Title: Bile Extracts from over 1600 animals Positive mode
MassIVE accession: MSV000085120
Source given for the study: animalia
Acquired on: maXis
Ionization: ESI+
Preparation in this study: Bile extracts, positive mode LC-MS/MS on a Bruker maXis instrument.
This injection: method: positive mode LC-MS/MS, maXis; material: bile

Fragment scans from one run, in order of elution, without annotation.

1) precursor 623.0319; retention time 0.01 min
|M/Z|norm. int.|
|:---|:---|
|269.9387|4.1|
|287.9476|5.1|
|289.9427|7.3|
|290.9296|4.7|
|291.9373|5.3|
|309.9530|3.7|
|311.9438|3.8|
|329.9568|5.6|
|331.9520|11.7|
|333.9464|4.8|
|351.9601|9.3|
|352.9464|3.9|
|353.9542|6.7|
|373.9615|3.9|
|393.9705|23.0|
|395.9638|4.9|
|413.9741|16.7|
|415.9714|15.0|
|455.9868|20.6|
|457.9817|6.1|
|475.9933|24.8|
|477.9901|40.1|
|478.9859|5.8|
|540.0056|100.0|
|541.0116|12.5|
|558.0155|31.6|
|559.0217|4.7|
|623.0310|94.8|

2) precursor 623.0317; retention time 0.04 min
|M/Z|norm. int.|
|:---|:---|
|204.9759|4.0|
|247.9323|3.7|
|269.9355|4.0|
|287.9449|5.8|
|289.9419|7.2|
|290.9287|5.0|
|329.9565|4.4|
|331.9527|12.8|
|333.9504|4.2|
|351.9609|9.7|
|352.9441|3.7|
|353.9590|4.8|
|373.9625|5.1|
|391.9737|4.0|
|393.9700|23.3|
|395.9669|4.6|
|413.9742|14.0|
|415.9725|13.9|
|455.9875|21.0|
|457.9833|6.1|
|475.9934|22.9|
|477.9893|39.1|
|478.9883|6.6|
|540.0054|100.0|
|541.0092|10.1|
|558.0161|33.8|
|559.0223|4.4|
|623.0311|90.6|

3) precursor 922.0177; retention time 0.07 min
|M/Z|norm. int.|
|:---|:---|
|482.8949|4.3|
|644.0217|5.0|
|922.0104|100.0|

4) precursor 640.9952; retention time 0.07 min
|M/Z|norm. int.|
|:---|:---|
|355.2124|13.0|
|490.7539|13.2|
|582.0142|27.8|
|602.0286|100.0|

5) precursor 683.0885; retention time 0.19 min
|M/Z|norm. int.|
|:---|:---|
|149.0520|2.7|
|368.2378|2.4|
|404.1398|2.5|
|477.9359|2.5|
|477.9817|2.5|
|478.9678|2.8|
|540.0089|10.3|
|542.0135|4.4|
|621.8293|4.5|
|622.0317|100.0|
|623.0341|15.0|
|624.0463|3.2|

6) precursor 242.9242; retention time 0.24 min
|M/Z|norm. int.|
|:---|:---|
|109.0781|14.0|
|124.0873|100.0|
|125.0919|13.4|
|126.0966|4.9|
|136.0871|17.6|
|170.0676|11.1|
|170.0900|24.7|
|171.0994|6.4|
|178.0979|24.0|

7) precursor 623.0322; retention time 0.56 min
|M/Z|norm. int.|
|:---|:---|
|125.9920|5.2|
|245.9379|4.1|
|274.9334|4.3|
|287.9474|4.7|
|289.9425|9.2|
|290.9260|5.1|
|291.9377|4.8|
|311.9514|6.1|
|329.9600|4.4|
|331.9499|13.7|
|333.9514|4.9|
|349.9663|3.8|
|351.9572|9.2|
|353.9555|5.8|
|393.9667|23.1|
|395.9647|3.9|
|413.9781|16.8|
|415.9724|14.8|
|455.9846|18.9|
|457.9829|7.4|
|475.9949|23.2|
|477.9904|43.5|
|478.9803|5.5|
|540.0060|100.0|
|541.0098|10.4|
|558.0173|32.9|
|559.0207|4.0|
|623.0318|90.7|

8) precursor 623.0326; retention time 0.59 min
|M/Z|norm. int.|
|:---|:---|
|245.9381|3.6|
|269.9396|5.5|
|287.9467|5.0|
|289.9432|6.2|
|291.9402|3.7|
|309.9507|3.5|
|311.9454|3.5|
|329.9583|3.5|
|331.9549|10.9|
|333.9500|4.6|
|349.9643|3.5|
|351.9605|9.1|
|352.9475|3.5|
|353.9563|4.7|
|373.9599|4.7|
|393.9709|23.3|
|395.9642|4.3|
|413.9778|16.9|
|415.9693|13.3|
|455.9861|17.0|
|457.9820|8.3|
|475.9912|21.3|
|477.9897|36.4|
|540.0045|100.0|
|541.0087|13.2|
|558.0150|32.6|
|559.0172|5.1|
|623.0311|92.1|

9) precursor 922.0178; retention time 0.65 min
|M/Z|norm. int.|
|:---|:---|
|116.0486|4.8|
|209.0889|5.2|
|263.9383|4.8|
|264.9664|5.5|
|302.1518|6.3|
|448.0543|4.7|
|922.0135|100.0|

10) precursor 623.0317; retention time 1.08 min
|M/Z|norm. int.|
|:---|:---|
|125.9923|4.6|
|245.9394|3.9|
|269.9423|4.5|
|287.9478|5.3|
|289.9417|7.7|
|290.9265|5.4|
|291.9361|3.8|
|329.9607|4.6|
|331.9530|12.7|
|333.9490|4.6|
|351.9611|11.0|
|353.9565|5.7|
|354.9385|4.2|
|373.9629|6.2|
|393.9689|23.3|
|395.9674|4.6|
|413.9774|17.0|
|415.9738|13.8|
|455.9868|21.5|
|457.9839|7.3|
|475.9933|24.5|
|477.9890|41.5|
|478.9814|5.0|
|540.0059|100.0|
|541.0096|12.6|
|558.0161|36.6|
|559.0186|4.7|
|623.0324|96.0|

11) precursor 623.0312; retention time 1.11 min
|M/Z|norm. int.|
|:---|:---|
|125.9925|4.2|
|204.9755|4.1|
|269.9386|5.1|
|289.9410|9.1|
|290.9262|4.9|
|291.9429|5.0|
|311.9485|4.6|
|329.9591|4.3|
|331.9545|12.5|
|333.9443|4.4|
|351.9604|9.5|
|352.9466|4.2|
|353.9508|4.6|
|354.9391|4.0|
|373.9637|5.3|
|393.9691|25.4|
|395.9677|4.6|
|413.9753|16.9|
|415.9733|15.8|
|455.9857|21.5|
|457.9832|8.1|
|475.9951|26.8|
|477.9883|41.0|
|478.9879|3.9|
|540.0043|100.0|
|541.0092|13.1|
|558.0179|36.8|
|623.0315|97.2|

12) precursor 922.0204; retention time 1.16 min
|M/Z|norm. int.|
|:---|:---|
|338.9577|4.2|
|341.9178|4.2|
|522.5655|4.3|
|644.0059|4.0|
|677.9873|4.2|
|789.9126|4.0|
|922.0168|100.0|

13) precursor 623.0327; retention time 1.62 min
|M/Z|norm. int.|
|:---|:---|
|245.9355|3.6|
|269.9387|5.3|
|287.9458|4.7|
|289.9443|7.8|
|290.9269|3.8|
|291.9373|4.1|
|329.9605|4.5|
|331.9524|13.5|
|333.9470|3.8|
|349.9659|3.5|
|351.9616|10.2|
|353.9530|5.9|
|373.9616|5.2|
|391.9745|3.7|
|393.9727|20.3|
|395.9647|4.4|
|413.9781|17.4|
|415.9724|14.1|
|455.9872|23.4|
|457.9821|6.7|
|475.9938|23.8|
|477.9895|40.4|
|478.9824|5.0|
|540.0063|100.0|
|541.0095|12.9|
|558.0185|34.7|
|559.0240|5.0|
|623.0308|97.1|

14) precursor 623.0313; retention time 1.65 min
|M/Z|norm. int.|
|:---|:---|
|125.9927|3.8|
|204.9742|3.5|
|287.9486|4.3|
|289.9420|6.8|
|290.9318|4.4|
|291.9381|4.9|
|311.9457|4.0|
|331.9538|11.8|
|333.9474|3.4|
|351.9604|8.4|
|352.9447|5.0|
|353.9560|5.1|
|373.9644|4.3|
|393.9709|24.5|
|395.9689|4.5|
|413.9752|15.1|
|415.9711|14.8|
|455.9881|20.0|
|457.9845|6.7|
|475.9944|23.0|
|477.9895|37.8|
|478.9876|5.0|
|540.0049|99.5|
|541.0107|14.0|
|558.0185|33.9|
|559.0201|4.4|
|623.0333|100.0|

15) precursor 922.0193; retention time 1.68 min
|M/Z|norm. int.|
|:---|:---|
|169.0470|5.3|
|324.0773|5.1|
|750.0437|7.0|
|790.0018|5.2|
|922.0209|100.0|

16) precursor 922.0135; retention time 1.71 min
|M/Z|norm. int.|
|:---|:---|
|431.1430|4.6|
|643.9807|5.4|
|677.9824|4.8|
|816.9876|4.7|
|922.0209|100.0|

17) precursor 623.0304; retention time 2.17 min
|M/Z|norm. int.|
|:---|:---|
|245.9356|4.4|
|269.9378|5.4|
|287.9502|5.6|
|289.9445|8.7|
|290.9277|4.5|
|291.9352|4.3|
|311.9463|4.2|
|329.9610|4.1|
|331.9543|12.7|
|333.9486|4.6|
|351.9554|8.6|
|353.9532|6.8|
|373.9579|4.4|
|391.9754|4.2|
|393.9700|22.2|
|395.9693|5.3|
|413.9763|13.4|
|415.9722|16.9|
|455.9885|22.3|
|457.9814|6.7|
|475.9931|24.6|
|477.9879|41.9|
|478.9878|5.4|
|540.0059|100.0|
|541.0094|14.9|
|558.0162|35.4|
|559.0199|5.0|
|623.0325|93.8|

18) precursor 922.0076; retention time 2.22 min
|M/Z|norm. int.|
|:---|:---|
|506.0847|5.8|
|545.9706|5.1|
|608.3951|5.9|
|643.9861|7.7|
|789.9187|5.4|
|922.0083|100.0|

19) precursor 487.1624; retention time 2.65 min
|M/Z|norm. int.|
|:---|:---|
|141.0621|3.8|
|167.1115|4.6|
|201.0276|4.3|
|209.0752|58.4|
|210.0789|13.0|
|226.0260|4.3|
|301.0722|100.0|
|302.0794|16.9|
|303.0697|9.9|
|390.2859|3.9|

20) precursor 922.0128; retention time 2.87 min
|M/Z|norm. int.|
|:---|:---|
|163.1600|6.2|
|321.1486|5.7|
|568.0997|5.7|
|608.4338|5.6|
|622.0521|10.8|
|677.9834|5.9|
|790.0066|8.0|
|922.0192|100.0|

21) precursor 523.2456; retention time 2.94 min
|M/Z|norm. int.|
|:---|:---|
|135.1185|3.0|
|153.0837|4.0|
|184.0836|3.2|
|197.0796|4.0|
|229.0974|3.7|
|231.0480|7.5|
|236.0497|3.8|
|246.1485|3.9|
|247.0358|3.2|
|332.0411|3.0|
|336.2227|8.1|
|349.0598|3.3|
|352.2249|16.7|
|353.2051|3.9|
|354.1521|4.1|
|354.2420|100.0|
|355.2426|28.6|
|356.2504|4.1|
|357.2050|4.3|
|363.0855|4.0|
|380.2105|3.5|
|381.2056|3.5|
|398.2279|11.7|
|460.2315|5.4|
|461.0553|6.8|
|505.2126|5.5|
|505.2564|4.1|
|523.2432|36.1|

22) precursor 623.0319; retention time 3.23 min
|M/Z|norm. int.|
|:---|:---|
|125.9917|4.9|
|204.9747|4.0|
|269.9400|4.2|
|274.9346|3.6|
|287.9474|5.6|
|289.9438|6.8|
|290.9291|5.1|
|291.9377|4.5|
|329.9603|4.6|
|331.9534|12.5|
|333.9526|4.3|
|351.9579|8.8|
|353.9550|4.7|
|373.9607|4.0|
|393.9686|23.8|
|395.9673|4.6|
|413.9762|13.9|
|415.9718|13.2|
|455.9890|19.5|
|457.9839|7.1|
|475.9919|24.7|
|477.9873|39.2|
|478.9818|5.5|
|540.0051|100.0|
|541.0099|13.4|
|558.0175|33.9|
|559.0072|3.6|
|623.0314|92.1|

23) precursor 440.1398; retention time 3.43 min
|M/Z|norm. int.|
|:---|:---|
|105.0712|4.3|
|111.0292|5.6|
|117.0698|4.1|
|137.0480|4.5|
|138.1314|4.0|
|151.0330|4.0|
|151.0597|5.9|
|153.0706|7.7|
|155.0178|45.1|
|159.1199|14.5|
|173.1346|11.8|
|184.0750|11.6|
|192.1727|8.9|
|193.1085|5.5|
|207.1199|10.6|
|219.1350|8.6|
|238.1797|39.0|
|242.1133|5.6|
|253.1153|5.4|
|279.1468|4.3|
|283.1761|9.6|
|296.1662|11.1|
|297.1691|4.2|
|325.1412|8.5|
|342.1724|100.0|
|343.1809|24.9|
|344.1725|9.5|
|360.1742|4.6|

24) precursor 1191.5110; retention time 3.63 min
|M/Z|norm. int.|
|:---|:---|
|337.2522|10.9|
|338.2558|2.7|
|462.2655|100.0|
|463.2691|32.5|
|464.2672|8.0|
|465.2655|1.6|
|480.2765|35.2|
|481.2800|11.1|
|482.2810|2.7|
|498.2868|42.1|
|499.2927|12.7|
|500.2891|3.1|
|560.2322|3.8|
|578.2437|7.8|
|579.2509|2.8|
|596.2570|2.6|
|995.5701|4.4|
|996.5776|2.6|
|997.5744|1.7|
|1013.5869|1.7|
|1093.5374|1.6|

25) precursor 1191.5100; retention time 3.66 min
|M/Z|norm. int.|
|:---|:---|
|319.2411|1.4|
|337.2520|9.9|
|338.2582|2.1|
|462.2658|100.0|
|463.2691|31.7|
|464.2671|9.6|
|465.2669|1.2|
|480.2771|33.2|
|481.2802|9.7|
|482.2844|2.7|
|498.2871|37.1|
|499.2896|11.7|
|500.2841|3.4|
|520.2695|1.1|
|560.2321|5.1|
|561.2365|1.3|
|578.2420|6.8|
|579.2498|2.0|
|596.2508|1.9|
|995.5708|3.4|
|996.5702|2.2|
|1013.5858|1.2|
|1014.5858|1.0|
|1093.5497|1.5|

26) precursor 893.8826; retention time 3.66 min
|M/Z|norm. int.|
|:---|:---|
|227.1456|1.9|
|319.2386|1.9|
|337.2525|16.3|
|338.2529|4.8|
|352.1598|1.2|
|462.2657|100.0|
|463.2675|29.0|
|464.2659|11.0|
|465.2723|1.6|
|480.2759|21.1|
|481.2841|7.1|
|482.2790|2.1|
|498.2900|23.7|
|499.2872|6.5|
|500.2772|1.7|
|560.2373|5.9|
|561.2414|1.2|
|578.2501|7.6|
|579.2529|2.1|
|596.2580|1.7|

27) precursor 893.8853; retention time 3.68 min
|M/Z|norm. int.|
|:---|:---|
|208.0688|1.8|
|227.1379|1.7|
|301.1190|1.4|
|337.2507|16.1|
|338.2543|4.4|
|339.2558|1.4|
|352.1595|1.9|
|360.1803|2.1|
|462.1240|2.0|
|462.2672|100.0|
|463.2723|29.4|
|464.2614|10.4|
|465.2759|3.1|
|480.2743|19.9|
|481.2793|4.7|
|498.1985|1.7|
|498.2878|14.4|
|499.2993|5.5|
|500.2323|1.3|
|500.2749|1.3|
|520.2557|3.3|
|560.1595|1.4|
|560.2253|7.8|
|561.2377|3.1|
|578.2371|8.5|
|579.2447|3.5|
|580.2440|2.0|
|596.2615|3.1|

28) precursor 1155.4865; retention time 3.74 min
|M/Z|norm. int.|
|:---|:---|
|126.0245|5.4|
|208.0570|2.7|
|309.2563|3.1|
|310.2603|2.4|
|337.2528|11.0|
|338.2543|3.9|
|355.2643|10.8|
|356.2658|2.7|
|407.2231|3.7|
|453.2330|4.9|
|460.2586|2.9|
|462.2683|62.5|
|463.2675|17.2|
|464.2592|5.8|
|480.1295|2.4|
|480.2777|85.1|
|481.2011|3.7|
|481.2814|28.3|
|482.2798|6.9|
|498.2851|31.9|
|499.2933|8.8|
|502.2606|3.4|
|560.2333|3.3|
|578.2457|100.0|
|579.2505|29.2|
|580.2347|12.3|
|600.2252|2.5|
|623.2999|2.3|

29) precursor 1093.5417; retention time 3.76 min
|M/Z|norm. int.|
|:---|:---|
|126.0223|3.6|
|208.0616|3.2|
|336.2404|2.5|
|337.2477|13.7|
|338.2504|2.9|
|355.2638|2.3|
|458.2385|3.3|
|460.2526|15.7|
|461.2596|6.1|
|462.2671|100.0|
|463.1750|2.4|
|463.2639|20.1|
|464.2700|9.0|
|476.2539|3.3|
|478.2537|5.9|
|480.2788|46.7|
|481.2745|14.6|
|482.2806|3.2|
|496.2658|4.6|
|498.2011|2.9|
|498.2878|17.1|
|499.2856|7.3|
|516.2980|20.9|
|517.2705|2.3|
|517.3043|3.8|
|520.2831|3.3|
|538.2660|2.8|
|578.2426|5.1|

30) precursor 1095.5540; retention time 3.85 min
|M/Z|norm. int.|
|:---|:---|
|227.1445|4.3|
|333.2103|3.2|
|335.2256|3.0|
|337.2514|10.5|
|460.2447|14.1|
|462.1296|3.1|
|462.2650|100.0|
|463.2624|33.1|
|464.2802|51.5|
|465.2843|11.9|
|466.2770|5.5|
|478.2610|11.6|
|479.2678|5.4|
|480.2733|28.1|
|481.2803|12.7|
|482.2899|13.2|
|494.2559|6.5|
|495.2518|3.3|
|496.2700|14.9|
|497.2756|4.9|
|498.2871|17.7|
|499.2966|7.6|
|500.2604|3.5|
|512.2586|5.1|
|513.2614|3.6|
|514.2878|15.5|
|515.2853|7.9|
|516.2766|8.6|
